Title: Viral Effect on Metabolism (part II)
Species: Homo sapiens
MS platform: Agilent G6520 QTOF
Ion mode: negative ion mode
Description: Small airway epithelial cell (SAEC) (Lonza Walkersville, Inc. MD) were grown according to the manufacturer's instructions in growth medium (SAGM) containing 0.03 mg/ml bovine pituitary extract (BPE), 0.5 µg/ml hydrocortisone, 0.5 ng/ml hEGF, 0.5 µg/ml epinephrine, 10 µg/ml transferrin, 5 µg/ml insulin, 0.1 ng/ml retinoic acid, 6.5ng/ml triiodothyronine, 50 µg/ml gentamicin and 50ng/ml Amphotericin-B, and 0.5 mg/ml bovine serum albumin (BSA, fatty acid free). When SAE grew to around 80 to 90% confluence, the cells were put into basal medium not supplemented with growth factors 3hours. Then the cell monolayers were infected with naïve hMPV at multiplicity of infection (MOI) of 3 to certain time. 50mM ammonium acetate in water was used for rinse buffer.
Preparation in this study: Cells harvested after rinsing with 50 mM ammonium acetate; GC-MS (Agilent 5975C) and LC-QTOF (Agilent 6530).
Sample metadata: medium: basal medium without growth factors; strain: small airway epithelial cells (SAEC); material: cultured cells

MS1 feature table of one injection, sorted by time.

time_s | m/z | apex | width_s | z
107 | 543.304 | 1.9e3 | 10 | -
107 | 619.349 | 1.9e3 | 10 | -
107 | 616.463 | 1.9e3 | 9 | -
107 | 679.372 | 1.9e3 | 6 | -
107 | 499.282 | 1.8e3 | 9 | -
107 | 271.029 | 1.8e3 | 8 | -
107 | 352.098 | 1.6e3 | 7 | -
107 | 429.257 | 1.5e3 | 8 | -
107 | 506.301 | 1.5e3 | 7 | -
107 | 785.421 | 1.4e3 | 5 | -
107 | 196.999 | 1.4e3 | 6 | -
107 | 639.365 | 1.4e3 | 18 | -
107 | 373.224 | 1.4e3 | 8 | -
107 | 195.043 | 1.4e3 | 11 | -
107 | 350.112 | 1.3e3 | 13 | -
107 | 799.493 | 1.3e3 | 12 | -
107 | 145.033 | 1.3e3 | 38 | -
108 | 472.259 | 3.8e3 | 9 | -
108 | 529.291 | 3.4e3 | 10 | -
108 | 583.351 | 3.1e3 | 19 | -
108 | 318.149 | 3.0e3 | 12 | -
108 | 494.295 | 3.0e3 | 9 | -
108 | 610.350 | 2.7e3 | 7 | 1
108 | 665.343 | 2.6e3 | 4 | -
108 | 471.267 | 2.5e3 | 5 | -
108 | 261.128 | 2.4e3 | 15 | -
108 | 345.090 | 2.4e3 | 11 | -
108 | 486.258 | 2.3e3 | 11 | -
108 | 457.287 | 2.3e3 | 11 | -
108 | 574.311 | 2.2e3 | 8 | 1
108 | 255.028 | 2.1e3 | 7 | -
108 | 392.241 | 2.1e3 | 11 | -
108 | 530.301 | 2.0e3 | 9 | -
108 | 516.288 | 2.0e3 | 8 | -
108 | 419.241 | 2.0e3 | 12 | -
108 | 254.023 | 1.7e3 | 10 | -
108 | 584.342 | 1.7e3 | 18 | -
108 | 689.372 | 1.7e3 | 7 | -
108 | 533.291 | 1.5e3 | 9 | -
108 | 653.375 | 1.4e3 | 6 | -
108 | 554.326 | 1.4e3 | 5 | -
108 | 555.315 | 1.4e3 | 5 | -
108 | 347.091 | 1.3e3 | 10 | -
108 | 403.212 | 1.2e3 | 5 | -
109 | 663.348 | 4.1e3 | 5 | -
109 | 515.292 | 3.9e3 | 9 | -
109 | 304.170 | 3.8e3 | 12 | -
109 | 460.301 | 3.6e3 | 11 | -
109 | 513.296 | 3.4e3 | 6 | -
109 | 503.280 | 3.4e3 | 10 | -
109 | 388.136 | 2.7e3 | 8 | -
109 | 347.215 | 2.6e3 | 18 | -
109 | 406.248 | 2.4e3 | 16 | -
109 | 502.340 | 1.9e3 | 15 | -
109 | 174.959 | 1.6e3 | 8 | -
109 | 541.294 | 1.5e3 | 7 | -
109 | 232.926 | 1.5e3 | 6 | -
109 | 533.299 | 1.4e3 | 10 | -
109 | 465.278 | 1.3e3 | 8 | -
109 | 690.368 | 1.3e3 | 5 | -
109 | 601.356 | 1.3e3 | 13 | -
109 | 117.000 | 1.2e3 | 53 | -
110 | 517.286 | 3.6e3 | 12 | -
110 | 318.262 | 2.3e3 | 11 | -
110 | 257.049 | 2.2e3 | 10 | -
110 | 138.943 | 2.1e3 | 8 | -
110 | 277.057 | 1.6e3 | 4 | -
110 | 176.985 | 1.4e3 | 20 | -
110 | 456.265 | 1.3e3 | 10 | -
110 | 409.270 | 1.3e3 | 9 | -
111 | 538.332 | 2.2e3 | 17 | -
111 | 752.540 | 2.0e3 | 22 | -
111 | 122.968 | 1.8e3 | 12 | -
111 | 171.009 | 1.8e3 | 9 | -
111 | 337.225 | 1.3e3 | 4 | -
111 | 768.523 | 1.2e3 | 23 | -
111 | 740.504 | 1.2e3 | 8 | -
111 | 217.102 | 1.2e3 | 15 | -
112 | 698.551 | 3.5e3 | 19 | -
112 | 779.572 | 3.2e3 | 18 | -
112 | 767.530 | 2.1e3 | 17 | -
112 | 738.507 | 2.1e3 | 17 | -
112 | 176.982 | 1.5e3 | 14 | -
113 | 463.301 | 4.1e3 | 11 | -
113 | 624.408 | 2.4e3 | 14 | -
113 | 494.301 | 2.2e3 | 5 | -
113 | 242.080 | 1.2e3 | 19 | -
114 | 511.322 | 3.1e3 | 8 | -
114 | 537.337 | 2.3e3 | 18 | -
114 | 431.269 | 1.5e3 | 7 | -
115 | 477.333 | 2.4e3 | 6 | -
115 | 287.225 | 2.2e3 | 13 | -
115 | 510.487 | 2.1e3 | 19 | -
115 | 364.238 | 2.0e3 | 21 | -
115 | 697.297 | 1.6e3 | 11 | -
115 | 784.552 | 1.3e3 | 14 | -
116 | 365.230 | 3.1e3 | 18 | -
116 | 842.587 | 2.9e3 | 19 | 1
116 | 450.324 | 2.8e3 | 7 | -
116 | 822.576 | 2.5e3 | 16 | -
